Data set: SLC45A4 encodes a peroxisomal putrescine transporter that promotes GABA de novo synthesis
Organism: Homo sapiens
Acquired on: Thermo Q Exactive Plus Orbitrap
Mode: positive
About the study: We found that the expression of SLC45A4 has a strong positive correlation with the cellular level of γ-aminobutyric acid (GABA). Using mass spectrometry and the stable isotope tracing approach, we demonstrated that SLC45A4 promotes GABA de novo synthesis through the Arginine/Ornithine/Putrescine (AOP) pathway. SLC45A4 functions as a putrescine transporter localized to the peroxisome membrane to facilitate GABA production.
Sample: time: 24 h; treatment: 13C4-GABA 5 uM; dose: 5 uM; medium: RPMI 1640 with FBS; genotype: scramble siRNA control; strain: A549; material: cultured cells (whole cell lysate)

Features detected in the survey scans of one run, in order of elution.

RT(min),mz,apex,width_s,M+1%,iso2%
7.80,368.264,3.3e4,46,-,-
7.80,191.040,1.1e5,16,-,-
7.81,379.251,1.8e5,99,17,-
7.81,217.098,4.2e4,23,-,-
7.81,172.169,3.3e4,37,-,-
7.81,249.169,3.2e4,42,-,-
7.81,81.045,8.4e4,118,-,-
7.81,232.069,5.5e4,23,-,-
7.81,336.310,4.1e4,90,-,-
7.81,117.087,3.2e4,10,-,-
7.82,233.075,2.9e5,24,-,-
7.82,185.032,2.0e5,13,-,-
7.82,197.059,2.0e5,18,-,-
7.82,214.039,1.3e5,19,-,-
7.82,274.101,7.8e4,18,-,-
7.82,174.080,4.5e4,11,-,-
7.82,545.208,3.8e4,6,-,-
7.82,454.159,3.5e4,3,-,-
7.82,203.091,3.3e4,44,-,-
7.82,541.194,1.1e5,10,57,-
7.82,151.048,4.4e4,11,-,-
7.82,251.063,3.9e4,14,-,-
7.82,538.185,3.7e4,4,103,-
7.82,226.049,3.4e4,5,-,-
7.82,114.055,3.4e4,9,-,-
7.82,222.112,3.2e4,47,-,-
7.83,134.066,2.5e5,14,-,-
7.83,101.071,1.8e5,19,-,-
7.83,366.118,9.0e4,14,-,-
7.83,548.218,7.7e4,8,-,-
7.83,372.135,6.5e4,12,-,-
7.83,504.241,5.7e4,8,-,-
7.83,213.204,5.4e4,9,-,-
7.83,324.274,4.2e4,29,-,-
7.83,296.243,3.9e4,67,-,-
7.83,154.645,3.9e4,3,-,-
7.83,118.065,3.7e4,90,-,-
7.83,527.695,3.4e4,2,-,-
7.83,618.237,3.1e4,4,-,-
7.83,542.201,1.9e5,9,17,-
7.83,193.061,1.6e5,12,-,-
7.83,478.323,1.3e5,17,22,-
7.83,519.213,1.3e5,8,-,-
7.83,157.054,6.3e4,11,-,-
7.83,526.220,5.5e4,9,-,-
7.83,468.298,4.6e4,9,-,-
7.83,171.076,4.2e4,14,-,-
7.83,716.269,4.2e4,9,-,-
7.83,327.165,3.6e4,5,-,-
7.83,352.305,3.5e4,41,-,-
7.84,177.104,2.6e5,13,-,-
7.84,148.080,2.6e5,14,-,-
7.84,520.220,2.1e5,10,-,-
7.84,152.098,1.7e5,12,-,-
7.84,174.071,1.3e5,12,-,-
7.84,497.230,1.2e5,9,-,-
7.84,238.201,1.2e5,145,-,-
7.84,105.068,1.1e5,10,-,-
7.84,157.067,1.0e5,12,-,-
7.84,174.047,8.1e4,11,-,-
7.84,491.211,6.4e4,9,-,-
7.84,451.085,4.6e4,11,-,-
7.84,499.240,4.4e4,9,-,-
7.84,328.159,4.4e4,16,-,-
7.84,346.146,4.2e4,12,-,-
7.84,342.238,3.9e4,78,-,-
7.84,197.149,3.5e4,7,-,-
7.84,278.131,3.4e4,84,-,-
7.84,352.149,3.3e4,5,-,-
7.84,621.747,3.2e4,2,-,-
7.85,328.171,2.0e5,9,-,-
7.85,73.048,9.1e4,11,-,-
7.85,482.259,7.6e4,10,-,-
7.85,530.703,6.9e4,6,-,-
7.85,464.307,6.7e4,16,-,-
7.85,338.117,5.2e4,6,-,-
7.85,110.088,5.0e4,9,-,-
7.85,168.656,4.6e4,10,-,-
7.85,481.253,4.2e4,8,-,-
7.85,279.134,4.0e4,5,-,-
7.85,457.671,3.7e4,5,-,-
7.85,137.076,3.5e4,9,-,-
7.85,251.046,3.5e4,74,-,-
7.85,391.232,3.4e4,7,-,-
7.85,295.112,8.8e4,10,-,-
7.85,128.071,7.3e4,12,-,-
7.85,717.276,5.6e4,6,-,-
7.85,350.141,5.5e4,14,-,-
7.85,184.133,3.4e4,51,-,-
7.85,187.107,3.3e4,4,-,-
7.85,620.142,3.3e4,3,-,-
7.86,373.141,2.0e5,11,-,-
7.86,351.147,1.5e5,14,-,-
7.86,80.050,9.1e4,10,-,-
7.86,193.136,8.7e4,7,-,-
7.86,310.222,7.1e4,145,-,-
7.86,535.176,5.9e4,11,-,-
7.86,536.183,4.7e4,12,-,-
7.86,526.236,4.3e4,8,-,-
7.86,132.084,3.6e4,8,-,-
7.86,711.257,3.5e4,8,-,-
7.86,149.080,3.3e4,10,-,-
7.86,473.066,3.3e4,8,-,-
7.86,503.234,3.2e4,4,-,-
7.86,277.128,2.2e5,342,-,-
7.86,344.136,1.5e5,13,-,-
7.86,350.153,1.3e5,11,-,-
7.86,322.152,1.1e5,8,-,-
7.86,464.285,8.6e4,10,-,-
7.86,131.053,8.4e4,14,-,-
7.86,148.073,4.4e4,13,-,-
7.86,360.099,4.0e4,14,-,-
7.86,522.720,4.0e4,4,-,-
7.86,448.205,3.6e4,7,-,-
7.86,701.297,3.3e4,6,-,-
7.86,519.712,3.3e4,6,-,-
7.86,306.263,3.2e4,69,-,-
7.86,140.107,3.2e4,51,-,-
7.87,194.056,2.2e5,12,-,-
7.87,168.154,2.2e5,12,-,-
7.87,211.148,8.4e4,14,-,-
7.87,307.196,6.9e4,9,-,-
7.87,299.125,4.5e4,12,-,-
7.87,205.129,4.4e4,14,-,-
7.87,109.081,4.4e4,12,-,-
7.87,235.154,4.4e4,93,-,-
7.87,82.066,3.6e4,10,-,-
7.87,124.112,3.6e4,102,-,-
7.87,539.190,3.3e4,5,-,-
7.87,304.284,3.2e4,3,-,-
7.87,454.661,3.1e4,6,-,-
7.87,154.645,3.1e4,6,-,-
7.87,498.237,2.4e5,10,-,-
7.87,329.165,1.4e5,11,-,-
7.87,531.207,5.6e4,8,-,-
7.87,513.193,5.3e4,10,-,-
7.87,533.710,5.1e4,8,94,-
7.87,523.220,4.8e4,5,-,-
7.87,265.149,4.8e4,9,-,-
7.87,152.032,4.0e4,11,-,-
7.87,293.195,3.8e4,110,-,-
7.87,521.222,3.3e4,6,-,-
7.88,89.076,3.0e5,9,-,-
7.88,544.706,4.5e4,7,-,-
7.88,333.152,4.4e4,85,-,-
7.88,547.211,3.1e4,2,-,-
7.88,106.093,2.7e5,14,-,-
7.88,288.289,9.4e4,343,-,-
7.88,170.062,6.2e4,10,-,-
7.88,399.250,5.9e4,94,-,-
7.88,154.162,5.8e4,12,-,-
7.88,105.077,4.2e4,6,-,-
7.88,155.154,3.4e4,105,-,-
7.88,203.091,3.4e4,55,-,-
7.88,122.101,3.2e4,9,-,-
7.89,367.124,2.1e5,16,-,-
7.89,106.075,8.0e4,10,-,-
7.89,243.065,5.6e4,11,-,-
7.89,335.181,4.8e4,97,-,-
7.89,286.248,4.3e4,94,-,-
7.89,352.305,4.1e4,72,-,-
7.89,232.079,3.5e4,12,-,-
7.89,294.154,1.6e5,339,-,-
7.89,90.071,8.0e4,12,-,-
7.89,193.049,4.0e4,14,-,-
7.89,710.251,3.8e4,8,-,-
7.89,422.289,3.3e4,15,-,-
7.89,229.067,3.2e4,26,-,-
7.90,154.041,6.0e4,13,-,-
7.90,327.851,3.2e4,28,-,-
7.91,155.100,9.1e4,5,-,-
7.91,154.042,5.2e4,7,-,-
7.91,208.154,3.2e4,111,-,-
7.91,235.086,3.2e4,9,-,-
7.91,162.112,3.2e4,7,-,-
7.91,133.101,3.2e4,54,-,-
7.91,467.049,3.1e4,3,-,-
7.92,401.206,1.1e5,103,-,-
7.92,162.008,3.1e4,5,-,-
7.92,181.133,3.2e4,60,-,-
7.93,444.379,1.3e5,108,35,-
7.93,362.225,1.2e5,98,-,-
7.93,89.071,6.6e4,10,-,-
7.93,381.253,6.3e4,95,-,-
7.93,241.154,4.5e4,13,-,-
7.94,147.121,5.6e4,11,-,-
7.94,224.128,4.1e4,190,-,-
7.94,366.068,4.9e4,9,-,-
7.94,365.104,4.7e4,20,-,-
7.94,340.077,3.5e4,21,-,-
7.94,296.206,3.2e4,26,-,-
7.95,89.076,2.3e5,7,-,-
7.95,252.180,3.7e4,335,-,-
7.96,236.092,1.5e5,24,-,-
7.96,138.091,3.9e4,110,-,-
7.96,209.153,3.1e4,26,-,-
7.97,338.069,3.5e4,9,-,-
7.97,111.055,3.4e4,58,-,-
7.98,190.992,1.2e5,12,-,-
8.00,360.051,3.7e4,10,-,-
8.01,192.048,3.9e4,17,-,-
8.01,140.107,3.3e4,8,-,-
8.03,301.098,4.3e4,12,-,-
8.03,92.047,4.0e4,21,-,-
8.04,323.080,4.6e4,13,-,-
8.04,402.210,3.3e4,43,-,-
8.04,169.133,3.2e4,62,-,-
8.05,106.050,1.3e5,20,-,-
8.05,154.021,6.5e4,19,-,-
8.08,134.066,8.1e4,4,-,-
8.11,155.042,1.6e5,16,-,-
8.12,324.102,3.4e4,15,-,-
8.13,346.084,3.1e4,14,-,-
8.15,230.007,5.0e4,22,-,-
8.16,132.102,1.1e5,73,-,-
8.18,312.009,3.4e4,21,-,-
8.19,177.024,1.4e5,19,-,-
8.21,101.060,5.4e4,28,-,-
8.22,107.967,6.7e4,26,-,-
8.24,335.013,3.4e4,22,-,-
8.25,162.907,6.9e4,41,-,-
8.25,212.034,5.3e4,23,-,-
8.26,128.954,1.9e5,35,-,-
8.26,208.025,6.1e4,33,-,-
8.26,160.133,1.6e5,11,-,-
8.27,310.113,3.8e4,9,-,-
8.27,144.927,3.8e4,31,-,-
8.29,215.051,3.7e4,23,-,-
8.30,186.995,3.6e4,42,-,-
8.31,253.010,7.8e4,25,-,-
8.31,261.109,8.5e4,45,-,-
8.33,337.104,3.3e4,44,-,-
8.34,231.028,5.0e4,27,-,-
8.35,104.107,1.2e5,35,-,-
8.35,280.091,4.9e4,7,-,-
8.35,237.033,3.2e4,22,-,-
8.36,224.979,4.4e4,37,-,-
8.36,265.955,4.0e4,36,-,-
8.37,173.078,3.5e4,59,-,-
8.38,184.003,5.3e4,40,-,-
8.42,302.973,5.4e4,38,-,-
8.45,322.005,3.4e4,30,-,-
8.48,247.004,1.7e5,39,-,-
8.48,142.035,1.2e5,42,-,-
8.48,280.979,3.9e4,29,-,-
8.48,279.919,7.0e4,36,-,-
8.48,320.896,4.0e4,31,-,-
8.48,256.964,4.0e4,28,-,-
8.48,167.055,3.7e4,48,-,-
8.49,338.967,2.8e5,28,9,-
8.49,404.992,6.2e4,17,-,-
8.49,496.956,5.8e4,13,-,-
8.50,255.980,8.9e4,29,-,-
8.50,344.984,8.1e4,34,-,-
8.50,379.993,7.5e4,28,-,-
8.50,344.227,3.1e4,59,-,-
8.50,278.955,5.1e4,37,-,-
8.50,480.978,4.0e4,12,-,-
8.51,206.027,1.6e5,39,-,-
8.51,322.989,9.2e4,28,-,-
8.51,281.029,8.2e4,27,-,-
8.51,282.932,5.7e4,32,-,-
8.51,197.992,3.8e4,29,-,-
8.52,297.991,2.1e5,29,-,-
8.52,420.970,1.2e5,16,-,-
8.52,325.019,3.3e4,27,-,-
8.53,239.019,7.6e4,33,-,-
8.53,280.953,6.0e4,35,-,-
8.53,240.002,4.0e4,28,-,-
8.53,296.957,3.5e4,31,-,-
8.54,198.989,9.8e4,34,-,-
8.54,364.016,5.8e4,26,-,-
8.54,282.013,4.1e4,27,-,-
8.54,213.970,3.5e4,34,-,-
8.55,299.970,9.3e4,27,-,-
8.55,340.996,5.6e4,27,-,-
8.57,189.179,6.1e4,35,-,-
8.57,225.072,2.2e5,68,-,-
8.57,323.039,4.3e4,21,-,-
8.59,391.233,3.3e4,12,-,-
8.60,190.071,1.3e5,6,-,-
8.60,216.063,1.2e5,6,-,-
8.60,361.041,8.4e4,7,-,-
8.61,279.038,1.5e5,7,-,-
8.61,320.065,1.5e5,7,13,-
8.61,263.061,1.2e5,7,-,-
8.61,203.052,1.2e5,5,-,-
8.61,339.059,9.6e4,7,-,-
8.61,386.278,4.2e4,15,-,-
8.63,326.102,2.1e5,7,-,-
8.63,209.090,1.8e5,5,-,-
8.63,189.087,1.3e5,7,-,-
8.63,186.043,5.0e4,62,-,-
8.63,204.226,3.2e4,20,-,-
8.63,285.076,2.4e5,7,9,-
8.63,345.097,1.5e5,7,14,-
8.63,367.079,1.3e5,7,-,-
8.63,159.016,3.3e4,36,-,-
8.63,443.065,3.2e4,6,-,-
8.64,269.098,1.8e5,7,-,-
8.64,291.080,3.9e4,8,-,-
8.64,384.207,3.3e4,16,-,-
8.65,185.046,3.5e4,67,-,-
8.68,251.069,2.4e5,8,-,-
8.68,202.056,7.8e4,63,-,-
8.68,202.994,3.3e4,54,-,-
8.69,339.017,9.0e4,26,-,-
8.70,139.018,4.3e4,69,-,-
8.70,786.163,3.3e4,5,-,-
8.71,237.978,3.9e4,33,-,-
8.71,116.986,3.4e4,33,-,-
8.72,315.049,7.5e4,5,-,-
8.72,317.987,6.4e4,5,-,-
8.72,242.001,3.1e4,5,-,-
8.73,220.019,1.5e5,6,-,-
8.73,274.023,4.3e4,5,-,-
8.74,296.005,2.0e5,5,31,-
8.74,255.028,1.5e5,6,-,-
8.74,296.055,5.3e4,5,-,-
8.74,280.027,5.2e4,5,-,-
8.74,175.001,6.4e4,63,-,-
8.74,233.077,4.3e4,6,-,-
8.74,180.109,3.8e4,47,-,-
8.74,393.973,3.2e4,4,-,-
8.75,227.069,3.6e4,66,-,-
8.77,97.992,4.3e4,64,-,-
8.77,133.101,3.2e4,51,-,-
8.78,383.037,4.6e4,4,-,-
8.78,183.032,3.6e4,71,-,-
8.78,132.089,3.6e4,105,-,-
8.78,371.994,3.1e4,7,-,-
8.79,274.014,5.6e4,5,-,-
8.79,126.022,3.1e4,46,-,-
8.79,252.032,1.3e5,6,-,-
8.79,350.000,6.8e4,5,-,-
8.79,365.978,6.6e4,5,-,-
8.79,157.170,5.5e4,27,-,-
8.79,407.004,3.4e4,4,-,-
8.79,283.984,3.2e4,4,-,-
8.80,166.667,2.8e5,62,-,-
8.80,289.992,1.7e5,5,-,-
8.80,257.099,3.3e4,8,-,-
8.80,309.036,6.3e4,5,-,-
8.80,214.006,6.2e4,6,-,-
8.80,371.007,5.4e4,4,-,-
8.80,546.059,4.1e4,2,-,-
8.80,232.048,3.3e4,4,-,-
8.81,339.064,1.1e5,4,20,-
8.81,518.060,1.1e5,3,-,-
8.81,377.023,1.0e5,4,-,-
8.81,211.056,5.4e4,6,-,-
8.81,432.985,3.8e4,2,-,-
8.81,412.033,3.7e4,3,-,-
8.81,85.042,3.2e4,23,-,-
8.81,252.082,3.1e4,4,-,-
8.82,246.028,2.6e5,6,8,-
8.82,230.051,1.9e5,6,-,-
8.82,480.113,1.8e5,4,16,-
8.82,268.060,1.3e5,7,-,-
8.82,502.096,1.1e5,3,-,-
8.82,325.001,6.2e4,6,-,-
8.82,365.105,5.7e4,7,-,-
8.82,249.015,5.6e4,5,-,-
8.82,431.027,4.3e4,4,-,-
8.82,207.998,3.5e4,4,-,-
8.82,317.082,1.8e5,4,16,-
8.82,287.054,1.7e5,7,-,-
8.82,131.053,1.6e5,7,-,-
8.82,176.084,1.4e5,5,-,-
8.82,524.079,6.3e4,4,-,-
8.82,186.007,5.6e4,5,-,-
8.82,339.077,5.3e4,3,-,-
8.82,540.043,3.9e4,3,-,-
8.82,434.015,3.3e4,3,-,-
8.82,366.028,3.1e4,3,-,-
8.82,85.029,3.1e4,4,-,-
8.83,170.042,1.9e5,4,-,-
8.83,117.066,7.9e4,7,-,-
8.83,155.042,4.1e4,5,-,-
8.83,186.016,3.6e4,3,-,-
8.83,141.066,3.3e4,54,-,-
8.83,234.613,3.2e4,4,-,-
8.83,678.089,4.4e4,4,-,-
8.83,245.043,3.9e4,26,-,-
8.83,80.050,3.6e4,14,-,-
8.84,149.057,1.0e5,8,-,-
8.84,175.119,7.3e4,19,-,-
8.84,210.183,4.8e4,4,-,-
8.84,131.034,4.7e4,5,-,-
8.84,260.145,3.4e4,3,-,-
8.85,537.055,5.2e4,5,-,-
8.85,499.094,4.8e4,4,-,-
8.85,188.091,3.7e4,671,-,-
8.85,228.159,3.1e4,50,-,-
8.85,515.073,2.1e5,4,17,-
8.85,531.037,5.8e4,5,-,-
8.85,406.202,3.1e4,4,-,-
8.86,477.113,9.8e4,5,29,-
8.86,150.067,3.1e4,4,-,-
8.86,131.082,3.1e4,54,-,-
